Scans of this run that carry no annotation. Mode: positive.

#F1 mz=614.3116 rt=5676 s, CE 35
mz: 227.2214, 263.1481, 283.3118, 287.0129, 307.3099, 313.3297, 331.1060, 362.2447, 369.3002, 381.4276, 481.5638, 509.5484, 532.5565, 539.5020, 547.3266, 553.5720, 554.6948, 555.5333, 556.4509, 567.6413, 568.6686, 577.3433, 579.7297, 583.4521, 586.5737, 595.5896, 596.4304, 597.3675
norm. int.: 19, 12, 12, 17, 14, 17, 14, 20, 13, 22, 14, 22, 13, 14, 11, 18, 27, 22, 15, 89, 31, 20, 11, 15, 10, 100, 100, 95

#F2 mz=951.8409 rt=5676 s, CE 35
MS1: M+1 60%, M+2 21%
mz: 431.1292, 433.0587, 434.3834, 448.9774, 465.0221, 516.4254, 542.7874, 574.3147, 623.1695, 625.8909, 641.1450, 655.5400, 671.5554, 683.3911, 684.6030, 686.3473, 695.9484, 697.6545, 698.6849, 701.4897, 702.1580, 835.7177, 875.5388, 906.5095, 908.7047, 934.0550, 935.8295, 936.9160
norm. int.: 13, 4, 1, 1, 2, 2, 1, 1, 2, 1, 2, 3, 2, 3, 4, 2, 2, 33, 14, 5, 1, 1, 1, 2, 2, 6, 100, 38

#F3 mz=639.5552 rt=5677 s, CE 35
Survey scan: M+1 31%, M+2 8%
mz: 190.8966, 205.0733, 219.0789, 303.2238, 313.1108, 319.2344, 359.1467, 369.3616, 370.7230, 371.3812, 373.3693, 387.2451, 388.6891, 389.3670, 404.9744, 406.8150, 419.4631, 429.3951, 509.5389, 553.3978, 579.4142, 581.3712, 593.6440, 607.7286, 611.6151, 620.9439, 621.5873, 622.5536
norm. int.: 6, 4, 7, 7, 8, 6, 5, 14, 7, 19, 5, 35, 18, 100, 9, 84, 5, 7, 5, 12, 5, 5, 7, 4, 26, 43, 87, 15

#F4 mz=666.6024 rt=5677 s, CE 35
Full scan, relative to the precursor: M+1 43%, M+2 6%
mz: 355.1710, 360.1598, 392.1454, 452.7089, 459.1755, 465.3090, 468.4161, 478.3910, 493.9133, 496.4080, 507.4910, 508.5924, 512.6876, 548.4188, 554.2767, 559.0921, 562.3255, 563.5490, 603.0948, 606.5627, 608.6362, 620.7430, 621.7726, 625.6597, 630.6363, 647.8073, 648.6727, 649.7401
norm. int.: 6, 6, 6, 14, 5, 11, 8, 5, 9, 6, 7, 10, 6, 9, 9, 7, 6, 9, 5, 13, 8, 8, 27, 7, 7, 37, 100, 33

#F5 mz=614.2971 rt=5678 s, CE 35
mz: 301.1977, 319.3441, 333.2366, 341.1388, 369.1260, 374.8777, 415.3460, 441.3925, 479.1874, 487.5049, 507.2910, 509.6218, 511.2415, 525.5216, 533.4382, 542.0861, 567.4858, 568.5620, 569.4607, 571.5423, 573.0447, 576.4614, 577.5899, 581.4958, 585.4236, 595.4540, 596.4619, 597.3147
norm. int.: 12, 12, 17, 13, 16, 19, 37, 17, 12, 21, 12, 15, 27, 16, 17, 14, 100, 52, 17, 12, 20, 12, 31, 23, 19, 75, 77, 79

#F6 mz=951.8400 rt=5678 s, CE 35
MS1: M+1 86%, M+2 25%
mz: 375.2448, 431.3164, 432.4615, 433.3553, 434.3355, 447.2513, 448.2010, 449.2170, 455.0451, 625.8834, 655.6375, 669.5925, 671.7154, 683.4342, 684.6307, 685.3149, 697.6198, 698.7534, 699.8096, 701.4465, 831.5997, 888.4510, 893.5672, 917.3954, 933.2874, 934.4576, 935.7878, 936.9231
norm. int.: 2, 8, 3, 2, 1, 2, 1, 4, 1, 1, 2, 2, 3, 9, 2, 2, 36, 11, 2, 11, 2, 1, 1, 1, 2, 6, 100, 37

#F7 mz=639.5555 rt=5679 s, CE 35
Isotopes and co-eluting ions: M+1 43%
mz: 187.0500, 189.1337, 200.8605, 203.1658, 204.8635, 249.2602, 303.1721, 313.0172, 331.2398, 336.9510, 340.9203, 369.3816, 371.3765, 372.8386, 381.2307, 387.3124, 389.2417, 404.7783, 406.2181, 407.0004, 430.0553, 503.6029, 553.5801, 554.5878, 611.6263, 620.5821, 621.4827, 622.4293
norm. int.: 5, 3, 4, 3, 14, 4, 4, 7, 3, 5, 4, 11, 20, 7, 3, 37, 91, 4, 16, 54, 6, 3, 5, 4, 15, 22, 100, 8

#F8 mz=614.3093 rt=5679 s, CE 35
mz: 221.1499, 269.3373, 271.1053, 281.1275, 307.2574, 309.0795, 318.8071, 331.0990, 415.2673, 425.5063, 445.7696, 463.2556, 509.5165, 539.4076, 540.6219, 553.5991, 556.8760, 561.4224, 567.7064, 568.7170, 569.5157, 570.7382, 576.8506, 577.7723, 582.7668, 595.3597, 596.3608, 597.3845
norm. int.: 9, 7, 7, 7, 7, 14, 6, 7, 14, 11, 6, 7, 19, 16, 8, 9, 8, 8, 58, 6, 7, 16, 7, 13, 7, 47, 100, 44

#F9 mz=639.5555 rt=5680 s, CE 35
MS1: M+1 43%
mz: 205.0992, 249.2213, 282.3121, 283.2427, 369.2087, 370.2562, 372.2909, 373.1559, 387.2241, 388.2076, 389.3127, 390.2675, 391.3306, 406.2067, 407.1547, 408.0242, 408.7811, 474.2145, 539.7062, 581.4760, 583.5953, 594.5798, 595.7181, 605.3758, 609.8331, 612.6413, 622.5690, 623.4945
norm. int.: 8, 8, 5, 8, 13, 13, 18, 7, 21, 37, 74, 67, 32, 7, 44, 47, 9, 6, 5, 7, 10, 9, 21, 5, 9, 39, 100, 99

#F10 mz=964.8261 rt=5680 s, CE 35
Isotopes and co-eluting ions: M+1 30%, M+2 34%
mz: 410.2427, 423.3558, 431.2576, 457.3967, 478.7821, 583.6025, 633.5602, 635.6995, 676.0241, 681.4097, 683.5784, 684.7851, 697.6393, 698.6711, 699.6260, 709.8045, 711.7736, 739.5420, 831.4567, 838.4955, 877.6391, 905.1134, 912.3035, 917.0704, 933.9976, 947.5803, 949.0237, 949.8517
norm. int.: 7, 5, 6, 10, 6, 6, 6, 13, 19, 8, 28, 8, 50, 14, 9, 6, 33, 9, 9, 13, 10, 11, 6, 7, 8, 100, 34, 82

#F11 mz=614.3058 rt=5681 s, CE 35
mz: 283.8986, 309.3419, 415.3472, 425.4192, 432.5126, 441.4533, 456.3381, 460.3335, 467.4516, 468.7090, 476.4227, 525.3688, 526.4570, 529.4308, 533.3878, 539.6269, 553.4056, 555.0433, 556.4647, 567.6766, 568.7947, 569.6424, 571.5394, 572.7776, 577.6481, 595.4805, 596.2886, 597.3962
norm. int.: 10, 10, 8, 12, 10, 11, 13, 10, 14, 8, 10, 10, 8, 11, 9, 8, 9, 28, 10, 73, 13, 11, 9, 10, 15, 100, 86, 61

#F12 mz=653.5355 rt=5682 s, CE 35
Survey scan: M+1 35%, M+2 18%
mz: 201.0850, 247.2368, 312.7268, 323.3267, 327.2866, 371.3448, 383.3021, 385.2863, 387.3050, 389.3412, 401.3713, 402.4262, 403.3439, 406.8225, 431.2602, 439.2911, 443.4516, 481.4180, 509.7030, 569.3404, 594.6038, 596.0655, 599.5688, 600.6000, 618.3896, 635.6405, 636.6622, 637.5024
norm. int.: 2, 2, 1, 2, 1, 2, 3, 1, 4, 5, 3, 1, 6, 5, 2, 1, 2, 1, 1, 1, 1, 1, 2, 2, 1, 100, 55, 2

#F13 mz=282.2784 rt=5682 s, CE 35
mz: 95.0575, 96.9587, 109.0523, 111.1218, 114.0107, 121.1194, 125.0995, 135.0205, 137.1533, 139.1719, 142.0989, 149.0632, 151.1439, 153.1693, 163.1005, 165.1489, 170.1951, 177.1707, 191.0726, 198.2535, 212.2077, 226.2555, 240.1974, 241.0800, 247.3114, 265.2478, 266.0080, 267.1303
norm. int.: 5, 4, 5, 4, 5, 3, 4, 7, 3, 3, 4, 10, 6, 3, 10, 4, 6, 4, 4, 5, 3, 4, 3, 3, 90, 100, 10, 6

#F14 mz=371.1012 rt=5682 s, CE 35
mz: 133.0495, 175.0664, 189.0718, 259.1096, 277.1305, 283.1938, 325.2855, 328.3200, 334.2506, 335.2578, 352.3219, 353.2636, 355.1123
norm. int.: 1, 1, 1, 2, 1, 1, 1, 1, 1, 1, 19, 19, 100

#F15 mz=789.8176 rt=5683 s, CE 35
mz: 277.3127, 309.0693, 313.2663, 321.1766, 407.2726, 436.7194, 467.3645, 520.3928, 524.0602, 535.4396, 555.4372, 621.7194, 625.8291, 643.6679, 714.0781, 732.7131, 739.1440, 743.2468, 744.4072, 747.3442, 754.5754, 755.5930, 767.6508, 771.4080, 772.0920, 772.7068, 773.7106, 780.7089
norm. int.: 24, 48, 25, 21, 33, 31, 33, 19, 31, 46, 20, 22, 32, 31, 21, 40, 60, 43, 95, 25, 23, 31, 28, 100, 43, 54, 27, 56

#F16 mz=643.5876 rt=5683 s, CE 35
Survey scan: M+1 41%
mz: 281.3040, 371.1647, 374.3708, 387.1992, 389.4631, 392.4222, 407.8727, 426.3196, 432.9382, 455.4366, 457.9696, 493.3422, 509.5550, 527.5464, 567.2346, 568.3297, 585.5956, 594.4011, 596.4252, 598.0697, 599.4883, 602.6475, 606.7055, 611.4828, 612.4832, 625.3033, 626.1407, 643.5923
norm. int.: 8, 8, 9, 8, 7, 13, 6, 6, 21, 10, 7, 8, 5, 5, 15, 6, 9, 9, 6, 11, 13, 7, 6, 5, 9, 100, 30, 57

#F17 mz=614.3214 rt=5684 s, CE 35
mz: 193.0440, 215.2557, 227.1506, 279.1675, 282.0724, 283.3262, 345.2025, 399.3411, 415.2885, 442.8804, 451.3341, 464.5076, 484.5363, 485.7161, 488.8684, 509.4930, 520.6071, 539.2269, 553.4783, 555.1548, 565.1653, 567.5541, 568.6056, 569.7343, 577.9124, 595.5847, 596.5595, 597.4196
norm. int.: 6, 5, 11, 6, 15, 5, 6, 9, 11, 6, 5, 7, 12, 6, 8, 7, 8, 7, 16, 7, 7, 43, 17, 5, 9, 100, 81, 35

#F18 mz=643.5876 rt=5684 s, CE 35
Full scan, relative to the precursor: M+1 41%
mz: 273.2961, 289.1551, 337.3734, 391.4353, 408.6643, 451.5225, 459.2860, 470.4762, 509.5236, 523.2599, 527.6679, 529.5685, 553.1558, 564.4833, 568.1891, 569.5458, 581.6316, 583.8773, 587.7363, 591.3915, 598.7061, 599.6169, 608.0752, 608.8687, 613.3427, 625.6156, 626.6509, 627.5018
norm. int.: 12, 11, 10, 11, 13, 17, 28, 17, 9, 23, 12, 20, 9, 10, 11, 11, 11, 24, 17, 10, 11, 14, 9, 40, 12, 45, 100, 62

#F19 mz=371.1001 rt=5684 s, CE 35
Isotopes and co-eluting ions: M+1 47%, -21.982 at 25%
mz: 259.1692, 282.7860, 283.7390, 309.0627, 311.1856, 324.0463, 325.2501, 328.1277, 330.1922, 334.3222, 352.3373, 353.3039, 355.1670
norm. int.: 2, 2, 1, 1, 1, 1, 1, 2, 1, 2, 14, 13, 100

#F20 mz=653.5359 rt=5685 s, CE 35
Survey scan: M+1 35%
mz: 191.0845, 247.1757, 265.2206, 323.2734, 371.4247, 383.2104, 384.4062, 385.2405, 387.2985, 388.4293, 389.4128, 390.1965, 401.3664, 403.3578, 404.4007, 406.9047, 439.4566, 443.4350, 471.3675, 485.5673, 599.5489, 609.4865, 618.4157, 621.8277, 626.7689, 635.6362, 636.6298, 637.4924
norm. int.: 1, 2, 4, 4, 3, 3, 1, 2, 4, 2, 6, 1, 8, 8, 2, 4, 3, 5, 2, 1, 7, 2, 1, 1, 1, 100, 68, 3

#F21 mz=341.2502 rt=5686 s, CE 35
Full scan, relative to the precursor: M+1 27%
mz: 107.0737, 109.0216, 121.0882, 135.0634, 142.9775, 147.0104, 149.0997, 151.0685, 155.0653, 159.0540, 163.1702, 169.0386, 173.1448, 174.9141, 183.0244, 185.1943, 187.1707, 201.2333, 211.1772, 243.1391, 245.2102, 247.2768, 287.2567, 295.2901, 299.2151, 305.2991, 323.2480, 325.0167
norm. int.: 4, 2, 5, 7, 5, 1, 2, 2, 3, 5, 3, 4, 14, 1, 2, 2, 3, 2, 2, 1, 3, 7, 2, 3, 4, 7, 100, 5

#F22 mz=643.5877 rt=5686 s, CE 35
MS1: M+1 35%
mz: 221.0682, 281.9460, 344.1528, 361.2973, 370.3704, 374.2742, 383.4189, 389.4504, 391.4001, 392.4308, 409.2208, 409.9604, 432.8939, 447.6675, 471.2950, 495.4658, 508.3972, 509.2977, 555.5756, 571.8234, 597.0927, 598.2372, 599.8961, 607.4355, 624.6826, 625.5986, 626.6562, 634.5207
norm. int.: 8, 20, 12, 8, 9, 8, 9, 19, 11, 13, 18, 9, 15, 10, 8, 13, 16, 9, 8, 8, 29, 25, 10, 10, 70, 100, 26, 8

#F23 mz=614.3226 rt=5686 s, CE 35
mz: 207.0286, 227.1937, 307.2146, 360.0916, 401.4833, 405.1615, 415.3815, 423.2448, 427.4321, 450.9245, 453.4106, 454.2715, 479.2459, 481.2197, 510.7273, 529.7330, 553.8474, 564.1917, 564.9558, 567.6199, 568.4312, 569.3491, 570.6210, 573.1064, 579.3902, 595.4100, 596.4994, 597.4753
norm. int.: 10, 23, 11, 9, 12, 10, 23, 14, 11, 12, 10, 11, 26, 11, 13, 11, 10, 26, 10, 61, 47, 24, 15, 17, 9, 81, 100, 77

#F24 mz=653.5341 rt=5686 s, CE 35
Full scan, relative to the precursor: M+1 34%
mz: 247.1226, 265.3212, 323.3752, 327.2317, 371.7285, 383.3861, 387.3010, 388.2426, 389.2385, 401.3699, 402.3568, 403.3356, 404.2842, 406.6534, 407.9241, 425.2785, 439.4032, 443.4869, 593.5649, 599.7651, 608.2739, 618.4763, 623.1132, 626.0136, 635.6745, 636.7370
norm. int.: 2, 5, 3, 1, 1, 4, 3, 1, 6, 3, 2, 5, 1, 3, 1, 2, 1, 3, 1, 3, 1, 2, 1, 1, 100, 47

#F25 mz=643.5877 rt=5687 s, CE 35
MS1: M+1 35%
mz: 215.0865, 251.1287, 314.2494, 331.2274, 333.3301, 389.3693, 390.2819, 415.2870, 430.4913, 447.4147, 457.5007, 459.3732, 485.7475, 494.1317, 569.4424, 576.5577, 581.2582, 587.2952, 591.4134, 600.0493, 600.8157, 608.9739, 612.4216, 616.6225, 625.6959, 626.5280, 627.2644, 636.0159
norm. int.: 12, 10, 9, 32, 16, 9, 10, 8, 9, 15, 15, 12, 12, 10, 12, 9, 9, 38, 13, 15, 19, 29, 15, 10, 68, 100, 97, 15

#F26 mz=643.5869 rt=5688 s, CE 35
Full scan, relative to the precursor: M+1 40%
mz: 285.1001, 331.3790, 335.2614, 355.1649, 373.2570, 374.9045, 389.2898, 390.3768, 391.3538, 408.7819, 411.0909, 467.6545, 510.6696, 527.1509, 555.4190, 569.1521, 571.1743, 585.1221, 596.8510, 600.4385, 601.6004, 607.4051, 608.4206, 611.3389, 614.6831, 624.8602, 625.5532, 626.4035
norm. int.: 9, 24, 18, 9, 7, 7, 20, 10, 23, 18, 9, 8, 10, 8, 11, 10, 16, 10, 19, 8, 9, 20, 14, 12, 8, 100, 82, 41

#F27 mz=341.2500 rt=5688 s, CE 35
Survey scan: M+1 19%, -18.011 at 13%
mz: 107.0105, 109.0672, 116.9651, 121.0862, 123.1077, 131.0268, 135.0858, 143.0695, 147.0759, 149.0320, 155.0931, 156.9968, 159.1181, 162.9778, 169.0777, 173.0235, 183.0176, 187.1184, 217.2191, 233.2463, 251.2672, 271.1734, 295.3499, 299.1404, 305.3488, 313.3117, 323.2158, 325.0773
norm. int.: 3, 2, 2, 5, 2, 2, 6, 5, 2, 3, 2, 2, 6, 1, 3, 15, 2, 3, 2, 2, 2, 1, 3, 4, 4, 1, 100, 2

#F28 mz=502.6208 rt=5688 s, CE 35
mz: 183.1376, 213.2731, 306.2476, 317.2292, 327.2326, 333.3841, 341.1301, 346.3524, 359.1124, 374.3162, 387.8006, 389.2797, 398.2118, 402.3282, 412.4103, 415.3658, 435.4420, 439.4786, 444.2701, 453.3355, 455.1874, 456.1204, 458.1378, 467.1284, 483.9521, 484.5833, 485.4023, 493.1006
norm. int.: 9, 10, 8, 7, 11, 13, 8, 10, 11, 8, 9, 7, 7, 9, 14, 10, 7, 10, 7, 16, 7, 16, 7, 16, 22, 92, 100, 11

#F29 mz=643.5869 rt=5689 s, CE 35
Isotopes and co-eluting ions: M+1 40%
mz: 331.2539, 371.2294, 379.3473, 387.2561, 392.1188, 409.1168, 419.1882, 426.4346, 431.9731, 434.3167, 451.3995, 455.5005, 469.4689, 523.1183, 527.3582, 562.4044, 586.5564, 587.3726, 592.7373, 597.3488, 599.8100, 605.5717, 608.3951, 609.4005, 613.3419, 625.9016, 626.6722, 627.6465
norm. int.: 39, 14, 14, 19, 16, 15, 15, 13, 24, 17, 13, 16, 15, 18, 15, 23, 18, 17, 22, 15, 25, 16, 25, 38, 23, 100, 70, 57

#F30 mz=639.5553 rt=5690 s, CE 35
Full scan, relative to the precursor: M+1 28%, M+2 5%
mz: 190.8984, 201.0045, 204.9301, 219.1639, 233.0785, 331.1884, 359.3480, 369.3359, 370.7026, 371.4427, 387.1888, 388.2446, 389.3440, 390.3135, 404.4465, 406.2242, 406.9156, 407.9393, 513.5964, 553.4092, 579.3873, 594.2642, 597.7744, 611.5443, 612.7007, 621.6221, 622.5843, 623.4106
norm. int.: 4, 4, 11, 5, 5, 4, 5, 14, 6, 13, 37, 13, 100, 28, 5, 10, 77, 9, 5, 5, 5, 4, 4, 21, 10, 86, 41, 10

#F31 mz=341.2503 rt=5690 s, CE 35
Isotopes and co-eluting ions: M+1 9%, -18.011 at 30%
mz: 107.0018, 109.0984, 121.0361, 131.0771, 135.0911, 143.0196, 145.0650, 146.9898, 149.1277, 154.9653, 157.1427, 159.0095, 163.1537, 169.0263, 173.0290, 182.9782, 187.0948, 245.3105, 251.2676, 283.2124, 285.0488, 295.1650, 299.3201, 300.0766, 305.3018, 323.2358, 324.1079, 325.1631
norm. int.: 4, 3, 6, 2, 7, 5, 2, 2, 2, 2, 1, 6, 2, 4, 15, 1, 2, 2, 2, 1, 2, 3, 2, 1, 8, 100, 2, 2

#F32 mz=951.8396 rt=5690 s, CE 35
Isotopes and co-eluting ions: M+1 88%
mz: 283.1718, 334.3125, 431.1488, 432.2450, 450.3590, 521.4127, 533.1833, 541.6918, 627.3339, 641.2343, 641.9213, 671.7955, 684.5312, 698.1068, 699.0554, 699.7498, 701.1640, 702.4394, 786.1411, 823.5858, 834.9748, 895.0646, 907.2940, 917.4888, 918.5166, 935.7573, 936.8669, 938.0225
norm. int.: 2, 1, 4, 5, 4, 2, 1, 2, 2, 2, 2, 5, 3, 11, 12, 5, 3, 8, 2, 4, 3, 2, 2, 1, 2, 14, 100, 31

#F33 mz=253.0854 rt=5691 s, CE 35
mz: 103.0327, 110.9859, 122.9790, 128.9911, 137.1297, 139.1628, 141.0783, 151.0070, 152.0452, 164.9458, 168.9895, 171.1217, 179.1453, 182.1331, 183.0495, 189.1382, 195.1837, 197.1000, 209.0828, 211.1787, 212.0329, 217.1834, 223.9595, 225.1536, 229.7959, 235.1136, 238.1800, 239.1998
norm. int.: 4, 3, 3, 16, 4, 3, 7, 100, 7, 3, 7, 3, 4, 3, 6, 3, 8, 13, 4, 11, 4, 6, 5, 16, 3, 46, 15, 6

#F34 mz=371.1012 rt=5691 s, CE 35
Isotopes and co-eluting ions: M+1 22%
mz: 132.9708, 189.1058, 227.1710, 259.2132, 267.0270, 327.2106, 328.2434, 334.3033, 335.3276, 342.4241, 352.4199, 353.3626, 355.1017, 362.4043
norm. int.: 2, 1, 1, 2, 1, 2, 2, 3, 2, 1, 17, 18, 100, 1

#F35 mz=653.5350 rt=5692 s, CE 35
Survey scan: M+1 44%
mz: 247.2859, 383.3091, 387.2054, 389.3589, 401.3997, 403.3505, 406.9703, 431.5176, 439.4462, 443.4581, 453.4284, 592.4955, 599.6437, 607.4793, 610.5568, 617.3336, 635.5296, 636.2015
norm. int.: 2, 4, 3, 4, 2, 5, 2, 1, 3, 3, 1, 1, 4, 1, 1, 2, 100, 1

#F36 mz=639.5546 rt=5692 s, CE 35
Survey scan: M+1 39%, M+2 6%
mz: 201.1821, 204.8943, 219.0172, 233.1246, 283.3146, 331.1109, 345.1322, 359.2834, 369.3434, 371.3631, 387.2087, 388.7380, 389.4005, 390.3240, 391.3563, 405.2413, 406.1866, 406.9899, 408.3178, 429.6772, 513.3112, 553.4792, 594.3378, 611.5839, 612.6126, 621.5648, 622.6122, 623.5392
norm. int.: 4, 9, 9, 5, 4, 4, 5, 4, 20, 20, 39, 37, 100, 27, 4, 6, 12, 99, 9, 5, 4, 9, 9, 28, 13, 78, 40, 7

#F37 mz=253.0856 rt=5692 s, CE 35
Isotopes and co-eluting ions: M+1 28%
mz: 94.9795, 103.0911, 104.9411, 108.9563, 111.0721, 120.9634, 123.0535, 128.9895, 151.0292, 152.1302, 153.1359, 155.0217, 175.0557, 176.8585, 179.1470, 183.2132, 184.9522, 195.1141, 197.1128, 209.1254, 210.2155, 211.1822, 212.0018, 217.2338, 225.2124, 235.2852, 238.1675, 239.2043
norm. int.: 5, 5, 2, 3, 4, 5, 6, 8, 100, 9, 3, 3, 6, 6, 7, 3, 8, 12, 17, 8, 3, 14, 11, 8, 18, 41, 23, 3

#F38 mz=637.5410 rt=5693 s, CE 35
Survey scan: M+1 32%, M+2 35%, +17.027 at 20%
mz: 191.1912, 233.2257, 271.0990, 319.1235, 324.2229, 353.1369, 355.1162, 364.7752, 367.2884, 385.1002, 387.1913, 389.2836, 405.0551, 497.2612, 523.2534, 537.2572, 549.4905, 563.4153, 569.7812, 575.2661, 576.9854, 591.5765, 592.8678, 593.6465, 601.2606, 618.1722, 619.3411, 620.3943
norm. int.: 5, 7, 5, 6, 6, 6, 5, 5, 5, 12, 51, 11, 5, 5, 5, 7, 10, 9, 6, 7, 6, 11, 5, 6, 7, 9, 100, 18

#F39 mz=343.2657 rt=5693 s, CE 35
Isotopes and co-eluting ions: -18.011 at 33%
mz: 109.1119, 111.1220, 121.0582, 123.1341, 132.8283, 136.1820, 137.0668, 149.0885, 161.1586, 173.1022, 174.0421, 175.0060, 179.1094, 187.1971, 189.1154, 198.0114, 247.2585, 273.2881, 281.1895, 282.3546, 297.3685, 301.1784, 302.0925, 306.2805, 307.2805, 314.3654, 324.3825, 325.3758
norm. int.: 4, 2, 2, 2, 1, 2, 1, 3, 1, 3, 2, 4, 1, 2, 1, 1, 4, 2, 1, 2, 3, 3, 2, 3, 7, 27, 55, 100

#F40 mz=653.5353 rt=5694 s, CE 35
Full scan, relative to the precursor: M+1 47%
mz: 265.2894, 323.2782, 371.0056, 383.4426, 385.2108, 387.2756, 389.1198, 399.4057, 401.4427, 403.3046, 407.0235, 428.7816, 431.3934, 435.3032, 439.3708, 443.5168, 467.4000, 471.5627, 599.7332, 606.9922, 617.9379, 620.7291, 621.3898, 625.6003, 635.1101, 635.7147
norm. int.: 6, 4, 1, 3, 1, 4, 4, 1, 5, 8, 3, 1, 1, 1, 2, 3, 1, 1, 4, 2, 1, 1, 1, 1, 37, 100

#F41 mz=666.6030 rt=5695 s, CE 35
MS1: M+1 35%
mz: 205.0515, 254.1634, 278.2234, 282.9872, 321.2031, 326.1756, 367.2198, 371.3560, 379.6523, 399.1835, 406.8643, 415.3822, 461.4879, 465.4779, 469.3813, 483.5102, 493.5637, 579.7098, 593.4001, 607.5119, 620.2410, 621.3665, 625.9083, 631.5427, 639.0135, 648.8342, 649.6693, 650.6898
norm. int.: 3, 4, 3, 7, 5, 5, 4, 4, 4, 4, 4, 10, 4, 6, 16, 4, 4, 3, 5, 12, 5, 9, 8, 13, 5, 17, 100, 5

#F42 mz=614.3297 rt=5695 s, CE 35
mz: 282.3516, 283.3453, 293.1960, 307.2758, 311.2347, 321.2536, 361.1926, 415.4508, 425.3030, 441.4543, 474.8288, 507.9186, 509.4473, 510.7840, 539.5213, 541.4424, 565.4153, 567.5439, 568.4247, 569.3709, 571.4069, 581.8775, 583.3467, 585.4349, 586.5777, 595.4194, 596.3889, 597.4977
norm. int.: 9, 6, 9, 7, 8, 9, 10, 10, 9, 7, 6, 8, 17, 7, 7, 10, 7, 58, 30, 14, 10, 8, 9, 7, 6, 54, 100, 66

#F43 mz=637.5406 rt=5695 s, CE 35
mz: 200.9659, 204.9596, 309.3743, 313.1292, 339.1788, 385.2642, 387.1413, 389.0842, 403.4595, 404.6769, 407.0995, 433.2309, 455.3685, 535.1755, 563.5850, 574.6475, 575.6116, 577.4000, 590.8663, 591.5629, 596.1740, 601.4308, 603.3207, 605.9074, 609.4948, 618.4632, 619.4328, 620.3630
norm. int.: 8, 8, 12, 9, 12, 26, 60, 11, 7, 9, 22, 11, 14, 8, 8, 8, 11, 15, 13, 14, 19, 21, 8, 11, 9, 42, 100, 30

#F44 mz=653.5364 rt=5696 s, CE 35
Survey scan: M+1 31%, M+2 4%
mz: 247.1528, 323.1794, 327.2914, 371.2328, 383.3471, 387.4091, 389.2866, 401.3721, 403.3779, 406.9222, 425.4944, 443.2379, 467.4011, 523.6024, 593.5411, 599.7516, 617.1655, 621.4344, 634.5704, 635.6102, 636.6896
norm. int.: 2, 3, 1, 2, 3, 2, 4, 2, 6, 2, 2, 2, 2, 1, 2, 3, 1, 2, 9, 100, 2

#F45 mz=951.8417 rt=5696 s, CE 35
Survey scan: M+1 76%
mz: 306.7438, 385.2294, 431.2993, 446.9382, 449.2885, 501.1066, 528.4697, 568.0515, 619.6866, 637.9332, 669.8256, 671.6493, 683.5757, 685.6568, 691.0305, 696.9526, 697.6812, 698.6901, 701.5548, 792.7388, 849.8129, 904.0106, 905.3123, 907.4448, 933.1102, 934.5641, 935.8487, 950.2712
norm. int.: 1, 2, 18, 3, 4, 1, 1, 1, 2, 3, 4, 2, 2, 2, 2, 6, 26, 2, 9, 2, 2, 1, 3, 2, 4, 6, 100, 1

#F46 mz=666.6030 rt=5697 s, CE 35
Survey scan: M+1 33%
mz: 267.2310, 277.3026, 337.1294, 387.4211, 389.7072, 397.2604, 407.1800, 414.2643, 439.4492, 455.4233, 457.4478, 467.1964, 481.5470, 495.4552, 509.3668, 585.7969, 595.7307, 607.5258, 609.4036, 621.8737, 625.5698, 631.5088, 633.7346, 639.6202, 649.0335, 649.7067, 650.7417, 658.1540
norm. int.: 7, 6, 10, 6, 6, 11, 6, 7, 9, 9, 7, 10, 6, 10, 10, 6, 6, 7, 6, 12, 6, 9, 8, 7, 35, 100, 6, 8

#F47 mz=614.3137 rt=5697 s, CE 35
mz: 210.2696, 283.2726, 295.1978, 315.2979, 333.4066, 369.2088, 385.3322, 415.3273, 467.4783, 481.5867, 515.4662, 525.4459, 526.6435, 542.6429, 543.4152, 551.4791, 553.6318, 567.4671, 568.5538, 569.3356, 571.6072, 578.0524, 578.9950, 581.6954, 582.6060, 595.4517, 596.4595, 597.4014
norm. int.: 9, 9, 13, 10, 10, 11, 13, 15, 9, 21, 10, 10, 19, 13, 11, 9, 11, 85, 26, 12, 11, 32, 14, 9, 10, 100, 92, 68

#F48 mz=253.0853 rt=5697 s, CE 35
mz: 95.0548, 103.0916, 109.0379, 110.8831, 123.0798, 129.0289, 135.1466, 137.0073, 138.9877, 151.0130, 152.0524, 155.1695, 169.0582, 177.0885, 179.0586, 185.0856, 193.0888, 195.1683, 197.2236, 207.1196, 211.1659, 211.9196, 217.0480, 224.1073, 225.1208, 226.0372, 235.2152, 238.1857
norm. int.: 7, 5, 5, 5, 3, 11, 6, 5, 3, 100, 8, 6, 4, 6, 4, 5, 4, 11, 8, 5, 11, 9, 15, 3, 23, 4, 64, 24

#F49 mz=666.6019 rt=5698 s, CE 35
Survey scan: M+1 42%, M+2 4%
mz: 308.9758, 311.2604, 314.2003, 370.9472, 448.4906, 474.3273, 481.3159, 487.1945, 520.5328, 565.7164, 568.0544, 568.7693, 592.6356, 595.3156, 603.6350, 606.7553, 610.2413, 612.5928, 620.9487, 621.6030, 627.9959, 630.4512, 634.9456, 642.5402, 643.5635, 647.6796, 648.5133, 649.3488
norm. int.: 16, 29, 18, 20, 16, 27, 26, 19, 15, 18, 15, 16, 26, 15, 21, 14, 19, 19, 30, 23, 16, 22, 24, 14, 21, 27, 100, 83

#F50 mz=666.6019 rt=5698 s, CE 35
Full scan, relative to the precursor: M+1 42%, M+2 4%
mz: 327.3728, 345.3177, 389.3084, 399.2513, 415.7069, 417.3217, 419.4313, 431.4188, 439.2815, 481.3391, 509.5714, 537.3091, 539.2302, 549.4068, 593.4264, 607.6507, 621.4506, 623.4367, 624.7363, 625.5782, 631.7127, 635.4680, 639.5209, 648.8047, 649.6854, 650.5722, 651.4313, 652.3444
norm. int.: 5, 6, 9, 6, 7, 9, 4, 6, 9, 7, 4, 8, 4, 5, 6, 17, 11, 5, 4, 8, 8, 5, 9, 24, 100, 10, 7, 6

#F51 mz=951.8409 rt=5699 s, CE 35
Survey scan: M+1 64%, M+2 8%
mz: 309.3103, 431.0914, 433.2348, 449.0162, 581.6492, 595.4708, 599.6216, 613.5984, 669.9830, 683.2559, 689.6649, 697.6703, 698.6707, 701.4393, 703.9039, 741.6422, 834.4382, 845.5192, 890.6378, 895.9004, 905.7386, 915.9263, 920.5229, 922.9944, 928.8991, 933.2932, 933.9249, 935.8435
norm. int.: 2, 9, 2, 2, 2, 2, 2, 2, 4, 2, 3, 28, 3, 2, 1, 2, 1, 2, 1, 1, 3, 1, 2, 1, 3, 4, 5, 100

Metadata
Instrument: LTQ-FT (Thermo Fisher Scientific)
Sample: blank or medium control
Dataset: LC-MS analysis of parsley
